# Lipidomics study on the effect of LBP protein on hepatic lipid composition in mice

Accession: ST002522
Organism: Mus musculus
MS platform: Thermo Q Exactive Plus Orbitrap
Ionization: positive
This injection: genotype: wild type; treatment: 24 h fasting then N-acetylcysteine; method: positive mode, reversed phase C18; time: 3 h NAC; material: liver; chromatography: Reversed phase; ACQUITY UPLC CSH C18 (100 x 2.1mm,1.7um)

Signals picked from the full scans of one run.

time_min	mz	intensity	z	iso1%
8.14	816.587	5.4e6	1	53
8.14	786.500	2.1e6	1	49
8.14	1528.033	1.4e6	1	102
8.14	623.503	1.3e6	1	43
8.14	903.817	9.8e5	-	-
8.14	922.782	9.2e5	-	-
8.14	850.782	7.3e5	1	57
8.14	852.550	6.6e5	-	-
8.14	926.815	5.8e5	-	-
8.14	1568.060	4.9e5	-	-
8.14	714.541	4.6e5	-	-
8.16	738.506	8.8e6	1	46
8.16	822.597	3.6e6	1	56
8.16	904.827	9.0e5	1	41
8.16	924.798	6.1e5	-	-
8.16	846.752	4.8e5	-	-
8.16	1594.076	4.6e5	-	-
8.16	835.529	4.5e5	-	-
8.18	901.802	1.3e6	-	-
8.18	1520.066	9.5e5	1	95
8.18	777.609	9.0e5	-	-
8.18	812.516	8.6e5	-	-
8.18	896.767	7.6e5	-	-
8.18	649.518	5.8e5	-	-
8.18	512.503	5.2e5	-	-
8.18	391.283	4.5e5	-	-
8.18	1558.078	4.2e5	-	-
8.21	776.557	4.7e6	1	50
8.21	1538.114	2.3e6	1	84
8.21	866.572	1.3e6	-	-
8.21	879.572	4.5e5	-	-
8.23	766.571	1.3e6	-	-
8.23	732.545	7.6e5	-	-
8.25	1562.110	7.6e6	1	83
8.25	1589.133	5.9e6	1	51
8.25	820.582	5.5e6	-	-
8.25	1550.112	4.6e6	-	-
8.29	806.732	4.1e6	-	-
8.29	926.574	3.7e6	-	-
8.31	403.277	2.8e6	-	-
8.31	791.579	2.7e6	-	-
8.31	202.391	1.6e6	-	-
8.32	911.562	4.5e6	1	54
8.32	807.005	4.5e6	-	-
8.32	1717.123	4.2e6	1	97
8.32	403.027	2.8e6	2	73
8.34	651.534	6.8e6	1	64
8.34	806.154	6.8e6	1	53
8.34	301.223	5.3e6	-	-
8.34	764.559	3.4e6	-	-
8.35	1546.084	6.4e6	1	103
8.35	1578.089	4.4e6	1	119
8.35	790.575	3.0e6	-	-
8.36	814.537	2.9e6	-	-
8.37	896.564	8.1e6	1	48
8.39	1535.150	5.6e6	1	110
8.39	952.588	2.4e6	-	-
8.39	1576.128	2.2e6	1	125
8.41	850.604	1.7e6	-	-
8.43	208.149	8.5e6	-	-
8.43	208.393	6.6e6	-	-
8.43	725.554	4.9e6	1	49
8.43	208.399	4.7e6	-	-
8.44	1512.093	6.4e6	1	96
8.44	874.783	5.7e6	1	44
8.44	872.766	2.8e6	1	67
8.44	728.518	2.5e6	-	-
8.44	877.801	2.5e6	-	-
8.44	870.539	2.5e6	-	-
8.44	747.516	1.8e6	-	-
8.44	898.784	1.6e6	-	-
8.44	876.620	1.6e6	-	-
8.44	1661.125	1.5e6	-	-
8.44	862.618	1.5e6	-	-
8.44	903.817	1.4e6	-	-
8.47	584.560	5.8e6	1	37
8.47	792.589	5.4e6	1	50
8.47	844.521	3.0e6	1	65
8.47	772.572	2.4e6	-	-
8.47	900.797	2.2e6	-	-
8.47	922.782	1.0e6	-	-
8.49	922.578	7.5e6	1	53
8.49	752.523	2.1e6	-	-
8.49	864.622	1.8e6	-	-
8.51	884.614	5.0e6	1	50
8.51	816.548	2.7e6	1	47
8.51	746.511	2.0e6	-	-
8.51	902.814	2.0e6	-	-
8.51	882.598	1.8e6	-	-
8.51	848.768	1.6e6	-	-
8.51	815.540	1.4e6	-	-
8.51	789.526	8.2e5	-	-
8.53	738.646	7.4e6	1	40
8.53	577.518	6.7e6	1	47
8.53	714.505	4.9e6	1	45
8.53	754.535	4.7e6	-	-
8.53	369.350	4.0e6	1	29
8.53	876.795	3.5e6	-	-
8.53	740.557	1.9e6	-	-
8.53	752.558	1.5e6	-	-
